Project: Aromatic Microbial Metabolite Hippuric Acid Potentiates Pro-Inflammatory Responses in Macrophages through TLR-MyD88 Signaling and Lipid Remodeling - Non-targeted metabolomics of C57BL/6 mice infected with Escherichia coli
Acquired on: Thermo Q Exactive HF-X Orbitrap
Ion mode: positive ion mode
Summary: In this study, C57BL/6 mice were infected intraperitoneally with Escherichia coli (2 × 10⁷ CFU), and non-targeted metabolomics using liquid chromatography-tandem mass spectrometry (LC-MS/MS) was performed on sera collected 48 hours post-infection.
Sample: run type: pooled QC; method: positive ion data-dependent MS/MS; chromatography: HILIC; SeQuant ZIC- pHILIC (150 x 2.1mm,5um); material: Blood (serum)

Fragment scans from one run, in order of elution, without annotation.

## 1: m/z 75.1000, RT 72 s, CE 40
58.0292 793
75.1000 9999

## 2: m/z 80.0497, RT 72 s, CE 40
53.0391 110
80.0497 9999

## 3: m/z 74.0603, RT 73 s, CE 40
74.0603 398
74.0966 9999

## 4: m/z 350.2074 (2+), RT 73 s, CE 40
58.0655 1019
67.0545 652
81.0702 4253
84.0811 3371
92.5524 685
95.0858 892
99.0443 3476
101.0236 975
102.0916 2086
114.5659 1709
115.0394 1125
123.1172 5507
140.1434 599
143.0946 4904
145.0501 6069
156.1025 649
159.0658 2839
202.1080 9999
216.1235 3833
226.2013 1031
228.1228 499
243.1469 5551
250.1550 6215
250.6563 543
304.2085 487
350.2068 7826
402.2130 897
416.2292 744

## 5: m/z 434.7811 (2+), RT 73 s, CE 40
67.0544 615
81.0701 2236
84.0809 2027
95.0858 534
99.0445 377
101.0238 290
102.0917 4863
123.1171 2541
128.1076 376
145.0498 2401
166.1597 257
184.1339 479
202.1082 4997
228.8638 237
228.8882 276
234.1784 387
284.1856 603
284.6827 238
285.1824 377
304.2398 254
324.2175 279
334.7280 1510
361.6564 238
419.0050 585
434.7812 9999
485.2887 299
585.3734 472
685.3948 368

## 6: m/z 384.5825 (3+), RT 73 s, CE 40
81.0702 3933
84.0810 3603
91.0545 696
93.0704 1021
95.0857 1191
99.0445 771
102.0916 6069
123.1172 5434
143.0951 843
145.0500 4316
184.1334 1297
193.1379 1797
202.1081 9999
226.0575 1378
228.1242 795
243.1457 2180
245.1494 678
284.1865 1454
284.6852 1335
285.1855 817
304.2142 747
317.8819 2181
318.2153 813
318.5504 699
324.2170 779
384.5826 6464
485.2885 778
585.3746 953

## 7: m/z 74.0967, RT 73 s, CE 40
74.0603 429
74.0966 9999

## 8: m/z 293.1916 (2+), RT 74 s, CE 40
57.0703 994
58.0655 446
62.0604 678
67.0546 973
81.0701 3081
84.0812 1399
85.0650 925
95.0859 1113
99.0443 808
101.0233 499
102.0916 6093
114.5652 421
123.1171 4218
143.0945 1022
145.0499 3508
149.0236 465
151.1119 861
162.0758 465
193.1389 6547
193.6399 445
202.1079 6225
237.0762 623
243.1470 1257
275.1279 510
293.1911 9999
302.1971 1027
345.2389 589
402.2130 491

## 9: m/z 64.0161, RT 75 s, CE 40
55.8120 9999

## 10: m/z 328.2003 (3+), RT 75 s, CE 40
79.0544 4452
81.0700 9517
91.0545 5513
93.0701 5560
95.0858 3617
98.9844 9999
105.0704 6708
117.0704 3942
119.0859 5688
123.1171 6482
131.0858 4884
132.0890 4164
133.1012 4571
145.0500 4715
145.1019 4117
146.1055 3635
159.1173 3470
160.1206 4299
161.1328 5688
172.1204 4543
186.1357 3335
200.1519 3839
202.1081 8504
214.1678 4048
268.2145 3482
292.2136 3798
310.2258 6379
328.2029 4446

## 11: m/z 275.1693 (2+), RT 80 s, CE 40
57.0702 817
67.0545 612
81.0702 2549
84.0810 3518
85.0649 568
91.0544 592
93.0701 825
95.0856 810
102.0917 5292
105.0700 761
119.0857 878
123.1172 4233
131.0857 654
133.1014 574
145.0500 634
145.1016 567
147.1165 558
166.0633 2329
184.1337 917
193.1390 1142
202.1078 2102
219.0658 978
219.1015 683
234.1783 7904
234.6799 793
275.1680 9999
302.1971 2358
304.2299 580

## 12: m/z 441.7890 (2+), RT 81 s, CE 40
62.0604 236
67.0544 341
81.0702 1838
84.0811 2270
85.0650 351
95.0858 335
99.0443 756
102.0917 3359
115.0394 599
123.1171 2430
143.0947 458
145.0500 1144
159.0659 997
184.1336 688
184.1698 482
202.1080 2536
216.1235 1853
245.1505 235
284.1866 542
284.6843 581
285.1811 529
324.2194 256
334.7279 2112
335.2298 215
391.7445 228
441.7889 9999
585.3779 308
699.4053 218

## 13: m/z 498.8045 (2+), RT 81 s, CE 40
81.0701 2239
84.0811 3005
95.0855 348
99.0444 1633
102.0917 1410
110.0967 259
115.0393 1443
123.1172 3086
126.0223 291
143.0947 302
145.0500 1581
159.0656 2252
166.1588 341
184.1338 744
202.1080 3261
216.1235 4995
228.1229 341
242.1389 275
284.1860 484
284.6835 696
285.1816 501
298.2021 344
324.2173 279
391.7442 4067
392.2468 674
480.2803 270
498.8050 9999
699.4080 1016

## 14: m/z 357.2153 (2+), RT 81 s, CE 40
58.0656 536
73.0470 9999
74.0465 796
75.0439 1655
81.0701 2124
84.0811 1639
91.0576 8338
93.0545 1580
99.0443 2196
102.0916 1112
114.5654 693
115.0393 1582
123.1171 3205
143.0945 3078
145.0498 1478
159.0657 3238
202.1079 2921
216.1236 5091
250.1549 7590
250.6561 949
270.9766 2151
285.0099 1577
286.0105 1139
287.0078 6733
357.2141 4950
359.0289 2202
375.0802 715
416.2291 916

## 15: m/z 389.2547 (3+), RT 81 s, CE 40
81.0701 2480
84.0811 2430
95.0859 702
99.0442 1377
102.0916 3982
123.1171 4428
143.0947 1866
145.0501 2442
149.0453 742
159.0654 1267
167.0560 1611
184.1339 1096
193.1392 1811
202.1080 5620
216.1237 2597
223.0643 4050
225.0435 5087
250.1553 1343
284.1854 682
284.6843 1169
285.1832 695
297.0828 712
299.0621 2624
317.8811 3774
318.2155 989
355.8919 803
389.2552 9999
585.3785 779

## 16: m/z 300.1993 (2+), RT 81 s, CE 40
57.0703 940
62.0603 646
73.0469 561
81.0701 2175
84.0810 1492
85.0652 789
95.0860 591
99.0443 1449
102.0917 5224
114.5657 587
115.0393 893
123.1172 3681
143.0946 2259
145.0498 1442
159.0658 1897
193.1390 6542
193.6407 799
202.1079 2834
216.1236 2890
250.1551 1769
266.0212 837
267.9984 600
282.0520 1872
283.1762 539
284.0285 906
300.1988 9999
302.0610 1233
302.1967 1107

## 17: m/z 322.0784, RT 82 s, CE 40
73.0471 807
91.0577 424
225.0431 251
265.0201 391
266.9997 1924
281.0515 1229
283.0309 2147
299.0622 9999

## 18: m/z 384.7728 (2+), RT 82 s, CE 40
57.0701 325
62.0604 374
67.0544 233
79.0543 163
81.0701 1308
84.0810 1697
85.0652 428
95.0856 286
102.0917 5595
123.1171 1756
126.0552 204
128.1073 274
143.0942 317
145.0500 1001
184.1340 525
184.1701 428
193.1389 209
202.1078 1922
234.1780 325
284.1871 454
284.6849 466
285.1830 383
302.1964 170
334.7282 781
335.2297 169
384.7729 9999
402.9656 488
585.3776 553

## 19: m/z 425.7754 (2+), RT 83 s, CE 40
67.0546 209
81.0702 1594
84.0810 1739
95.0856 317
99.0444 215
102.0915 424
114.5652 167
123.1171 1982
143.0945 613
145.0499 1193
166.1597 247
184.1335 1140
202.0863 156
202.1079 3266
226.4712 232
227.1394 243
228.1246 205
245.1501 256
284.1861 301
284.6838 1017
285.1827 548
304.2313 195
324.2177 255
367.2605 216
384.7357 1482
385.2373 224
425.7757 9999
485.2870 193

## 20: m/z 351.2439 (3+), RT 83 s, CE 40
81.0702 3139
84.0811 2802
95.0857 1142
99.0443 539
102.0917 8046
109.1015 671
123.1172 4528
141.0664 1767
143.0946 1550
145.0500 2452
147.0807 625
159.0768 1432
184.1341 1141
184.1706 860
193.1390 4626
193.6415 637
202.1081 5703
234.1784 735
245.1514 624
284.1866 696
285.1840 641
302.1969 1106
317.8816 1385
324.2186 569
334.7286 842
345.2411 546
351.2451 9999
585.3745 1716

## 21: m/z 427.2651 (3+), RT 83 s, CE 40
99.0445 2917
102.0918 2914
114.5653 1046
115.0387 1795
123.1171 7560
143.0946 3823
145.0501 4573
159.0652 3903
180.9802 1081
184.1330 1670
194.9963 1254
196.9753 1368
197.0113 1227
202.1078 9999
213.0063 1140
214.9880 2196
216.1237 7017
229.0018 3381
250.1551 3866
284.1837 1228
284.5170 1267
284.6822 1942
285.1825 1467
324.2167 1237
355.8918 7053
356.2260 2860
513.3152 1006
699.4040 1969

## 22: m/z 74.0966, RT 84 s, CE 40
74.0603 481
74.0966 9999

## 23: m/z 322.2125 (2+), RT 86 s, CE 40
73.0470 710
102.0917 279
123.1172 254
215.1526 330
248.9888 308
265.0202 904
266.9996 1191
281.0515 1833
283.0309 1659
299.0622 9999
300.0632 561
322.2125 773

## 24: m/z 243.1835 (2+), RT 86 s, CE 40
57.0702 1280
62.0603 1136
67.0545 631
81.0701 2164
84.0812 1140
85.0650 1675
95.0860 525
102.0916 9398
105.0704 747
107.0494 1450
114.5654 414
123.0443 2573
123.1172 3559
128.1073 438
133.0651 2702
143.0947 1542
145.0501 1236
169.0973 491
173.1225 653
193.1390 5414
193.6405 502
202.1079 2362
215.1525 524
243.1836 9999
245.1505 657
302.1968 2378
324.2187 443
345.2394 1976

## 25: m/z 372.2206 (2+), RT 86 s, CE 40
73.0471 8173
74.0464 1255
74.0504 660
81.0703 594
84.0809 326
91.0577 3711
92.0562 531
99.0443 360
102.0914 558
123.1172 658
202.1077 334
216.1239 343
250.1538 361
263.2390 365
265.1606 437
266.9984 375
267.9995 878
268.9772 702
269.9794 1605
285.0101 2280
286.0107 5180
287.0080 815
300.0629 652
355.0703 776
356.0713 9999
357.0688 1794
372.2206 1060
374.0829 327

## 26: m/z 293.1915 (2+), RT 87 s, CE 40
57.0702 1367
58.0656 530
62.0604 928
67.0545 873
69.0704 514
81.0702 3325
84.0810 1706
85.0653 899
95.0860 1424
99.0446 1185
101.0240 696
102.0917 7480
109.1016 829
119.0863 489
121.1015 527
123.0806 834
123.1171 5522
143.0949 1076
145.0500 4218
149.0240 581
193.1391 6074
193.6412 611
202.1081 7895
237.0774 493
243.1469 1089
293.1915 9999
302.1960 1481
402.2139 731

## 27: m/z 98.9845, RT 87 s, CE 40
53.0392 112
80.9740 156
98.9845 9999

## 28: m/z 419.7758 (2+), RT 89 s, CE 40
71.0858 963
81.0701 2070
84.0810 2131
85.1013 651
95.0857 563
99.0444 856
102.0916 688
115.0392 573
123.1171 2651
140.1436 1164
141.0661 388
145.0499 1278
149.0240 1060
159.0644 723
159.0779 796
171.1254 752
184.1351 285
202.1079 3039
212.1650 347
216.1236 1941
219.1756 367
258.1703 370
312.7153 2267
341.2445 459
353.7540 312
363.1910 386
419.7758 9999
541.3501 637

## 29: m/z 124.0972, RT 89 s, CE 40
67.0541 5958
82.0734 5926
83.0604 9999
96.0803 4798
96.0883 4492

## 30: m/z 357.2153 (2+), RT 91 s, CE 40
73.0470 9999
75.0439 843
81.0702 1356
84.0810 884
91.0577 6855
93.0545 655
95.0859 702
99.0445 1105
102.0917 682
115.0393 835
123.1172 1703
143.0946 1440
145.0502 799
159.0656 1384
202.1079 1389
216.1236 2391
250.1550 3928
250.6566 745
270.9769 1204
285.0099 1054
286.0109 527
287.0079 3628
324.9873 1116
342.9977 1025
357.2153 2849
359.0291 6952
360.0287 755
416.2284 567

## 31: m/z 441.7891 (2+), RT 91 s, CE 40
62.0602 273
67.0544 291
81.0702 1551
84.0810 1847
85.0650 403
95.0857 217
99.0444 525
102.0917 3652
115.0395 491
123.1171 2276
143.0941 254
145.0501 900
159.0656 849
166.1592 214
184.1335 556
184.1699 386
202.1078 2373
216.1236 1910
284.1856 419
284.2675 236
284.6858 486
285.1812 459
302.1970 222
334.7286 1593
341.3252 281
391.7451 418
441.7889 9999
585.3721 469

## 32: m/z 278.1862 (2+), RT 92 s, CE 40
57.0702 760
58.0655 5600
67.0545 732
79.0544 450
81.0701 3503
84.0810 1489
93.0702 392
95.0859 1148
98.0968 2749
99.0444 1836
102.0914 749
109.1013 443
115.0394 1027
123.1171 4389
140.1437 1260
145.0502 1182
149.0238 3535
156.1388 6884
159.0657 1775
171.1260 9999
171.6273 898
184.1338 576
202.1080 3498
212.1643 468
216.1236 2641
258.1706 2732
278.1853 9701
301.2132 546

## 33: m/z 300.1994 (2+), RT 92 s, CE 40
57.0701 954
62.0603 841
81.0701 2551
84.0810 1725
85.0652 1167
95.0857 572
99.0445 1705
102.0917 6440
114.5656 917
115.0393 974
123.1172 4135
143.0945 2230
145.0500 1708
159.0655 2069
193.1391 7880
193.6416 859
202.1080 3432
216.1238 3833
250.1553 1417
266.0215 618
282.0525 1400
284.0326 569
300.1995 9999
302.0606 1104
302.1971 1420
324.2170 555
345.2378 592
416.2274 767

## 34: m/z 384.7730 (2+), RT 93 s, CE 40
57.0702 350
62.0605 353
67.0545 623
79.0545 526
81.0701 1506
84.0810 1650
85.0652 506
91.0544 504
93.0702 359
95.0860 433
102.0917 6078
105.0703 362
119.0860 234
123.1172 1800
128.1075 388
145.0499 657
184.1337 577
184.1706 472
193.1396 347
202.1080 2225
234.1776 337
284.1863 424
284.6842 284
285.1820 322
302.1968 240
334.7286 759
384.7729 9999
585.3760 461

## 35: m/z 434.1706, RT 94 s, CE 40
58.0654 2719
73.0472 7714
74.0502 3125
81.0701 7983
84.0811 9999
91.0577 6044
102.0915 7402
123.1169 5097
145.0500 4416
202.1074 6572
223.0659 3737
239.9942 2546
418.0403 2878

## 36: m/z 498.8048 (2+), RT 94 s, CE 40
81.0700 2420
84.0810 3003
93.0700 532
95.0855 750
99.0443 1777
102.0916 1421
105.0697 536
115.0395 1334
123.1173 2949
126.0223 6274
145.0497 1608
159.0653 2422
159.1172 782
184.1337 817
202.1079 3689
216.1238 5087
242.1384 503
284.1870 563
284.6844 778
337.2542 1366
355.2644 889
391.7437 3383
462.2691 1683
463.2715 618
480.2791 3984
481.2821 1813
498.8050 9999
699.4060 823

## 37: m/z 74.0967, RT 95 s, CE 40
74.0603 462
74.0966 9999

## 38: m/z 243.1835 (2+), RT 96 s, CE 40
57.0703 922
62.0603 1205
67.0545 417
81.0701 1827
84.0810 867
85.0650 1163
102.0916 9999
105.0701 269
107.0494 783
114.5655 424
123.0444 1041
123.1172 3498
128.1073 441
133.0652 1318
143.0947 819
145.0495 708
173.1235 452
184.1700 270
193.1390 3923
193.6407 269
202.1077 1765
215.1525 500
243.1835 8363
245.1505 321
302.1967 2651
324.2184 374
345.2382 1227
424.3070 413

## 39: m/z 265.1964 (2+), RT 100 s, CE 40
62.0603 1422
67.0544 1534
69.0702 1653
81.0701 4035
84.0809 1361
85.0649 1290
95.0858 2289
102.0916 8446
107.0857 1384
109.1013 1438
121.1017 1470
123.1170 3877
145.0499 1507
146.1178 2456
149.0960 1395
177.0907 1503
193.1390 1302
202.1075 1285
205.1589 1504
215.1515 1977
224.0650 3288
225.0437 1717
226.0435 3989
247.1695 1047
265.1947 9999
266.9992 1860
283.0310 4040
346.2233 2213

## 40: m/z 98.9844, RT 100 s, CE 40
71.0147 143
71.0494 375
94.9132 153
98.9844 9999

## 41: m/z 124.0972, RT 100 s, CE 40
68.0577 6154
82.0729 6574
83.0605 9999
93.9857 6779
96.0810 7101

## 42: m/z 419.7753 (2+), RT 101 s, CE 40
67.0543 286
71.0857 1153
81.0700 1913
84.0809 1861
85.1013 884
95.0854 471
99.0440 585
102.0914 1296
115.0392 497
119.0496 220
123.1171 2112
140.1436 1013
145.0502 1114
149.0235 1268
159.0652 691
159.0773 491
166.1602 216
171.1252 560
171.1396 217
202.1077 2132
212.1644 415
216.1240 1451
258.1709 379
312.7148 2195
320.1715 549
341.2434 263
419.7757 9999
541.3511 442

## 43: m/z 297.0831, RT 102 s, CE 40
57.0701 201
73.0470 6923
81.0701 340
91.0576 1950
95.0856 367
123.1170 244
133.0646 731
198.0253 278
207.0330 519
209.0115 751
210.9908 334
223.0276 481
225.0432 3105
227.0225 318
229.0023 430
248.9885 2020
265.0197 3147
266.9661 274
266.9996 8564
268.9791 272
281.0156 226
281.0511 5649
282.0544 241
283.0308 9999
297.0827 227

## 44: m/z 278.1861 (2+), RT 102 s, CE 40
58.0654 5580
67.0543 485
81.0701 2583
84.0810 1565
95.0854 578
97.0647 373
98.0968 1005
99.0443 2077
102.0912 643
115.0392 1255
115.0761 410
123.1171 5209
140.1435 1291
145.0499 1686
149.0234 1036
156.1387 2093
159.0656 1865
171.1257 9999
171.6273 840
184.1334 383
202.1078 3696
212.1648 449
216.1233 3110
258.1708 2654
278.1858 9716
304.2288 435
324.2178 415
397.3120 374

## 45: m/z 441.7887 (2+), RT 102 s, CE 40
62.0601 358
67.0544 260
81.0701 1507
84.0810 1961
85.0286 446
85.0647 351
95.0854 523
99.0441 730
102.0917 4118
115.0391 497
123.1173 2329
128.1072 256
145.0502 1011
159.0657 724
184.1340 277
202.1078 2690
216.1238 2151
227.1394 261
245.1506 395
284.1857 445
284.2696 360
284.6840 503
304.2227 401
334.7278 1653
341.3255 268
391.7445 428
441.7889 9999
585.3738 437

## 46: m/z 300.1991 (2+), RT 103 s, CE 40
57.0701 1286
58.0654 1211
62.0603 1947
81.0701 3122
84.0809 2605
85.0648 1078
89.0601 1745
99.0442 2156
102.0916 8437
114.5653 770
115.0390 1094
123.1171 5737
133.0859 820
143.0945 2881
145.0499 2644
159.0658 2468
193.1390 8232
193.6408 965
200.0222 917
202.1079 4602
216.1236 4135
250.1545 1863
282.0531 1498
283.1762 2138
284.0313 942
300.1993 9999
302.0599 1305
302.1972 1294

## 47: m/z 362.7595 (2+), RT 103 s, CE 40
57.0702 547
58.0655 2192
62.0603 322
67.0546 840
69.0700 379
72.0446 1224
79.0546 649
81.0701 2101
84.0811 1542
91.0543 764
93.0700 535
95.0858 795
102.0916 4370
105.0699 500
119.0858 342
123.1174 2103
140.1438 749
141.0662 2195
145.0501 803
149.0595 419
159.0769 6811
163.1120 1886
171.1259 449
202.1078 2481
212.1652 402
307.1288 1185
312.7150 491
362.7594 9999

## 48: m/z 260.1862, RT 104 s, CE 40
57.0702 792
58.0737 245
73.0284 382
76.0756 270
81.0699 763
84.0810 2390
85.0649 1435
95.0855 322
97.0650 481
103.0393 2082
109.1011 343
116.1073 1071
120.0657 1882
123.0799 393
123.1169 687
160.0973 6991
167.0700 316
179.1074 265
189.0872 382
204.1097 626
207.1024 254
214.1223 316
225.0435 275
225.1120 400
229.7700 272
242.1179 535
243.1226 412
260.1887 9999

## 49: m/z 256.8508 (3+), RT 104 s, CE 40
57.0702 1261
58.0654 871
81.0702 4333
84.0810 1727
85.0649 1544
89.0599 1023
95.0855 1238
102.0917 9999
114.5660 884
123.0795 980
123.1171 6767
133.0862 920
143.0947 2102
145.0502 2378
162.0764 952
175.1524 2651
193.1391 4299
199.1126 898
202.1078 4206
212.0956 3518
223.4877 1789
226.7969 1241
239.1477 862
256.8503 1565
302.1969 3903
304.2345 920
314.7142 957
345.2375 1891

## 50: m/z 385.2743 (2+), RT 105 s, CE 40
55.0545 403
57.0337 427
67.0545 2551
69.0700 448
79.0544 2800
81.0702 2325
84.0812 967
91.0545 2925
93.0701 2597
95.0493 448
95.0858 1271
102.0917 3589
105.0702 1629
107.0858 999
109.1012 436
117.0702 965
119.0860 1274
121.1013 442
123.1170 845
129.0701 425
131.0858 1164
133.1015 602
143.0856 369
145.0500 467
145.1015 725
202.1079 1130
334.7274 460
385.2745 9999

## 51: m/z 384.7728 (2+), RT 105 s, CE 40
57.0702 365
62.0603 410
67.0545 1564
69.0701 449
79.0544 1594
81.0701 1968
84.0812 1485
85.0650 416
91.0545 1636
93.0701 1205
95.0857 914
102.0917 5527
105.0704 958
107.0858 501
117.0700 671
119.0855 737
123.1171 1782
131.0858 572
133.1016 438
145.0499 699
147.1173 383
184.1705 480
193.1396 440
202.1076 1894
284.6841 409
334.7274 498
384.7730 9999
585.3734 543
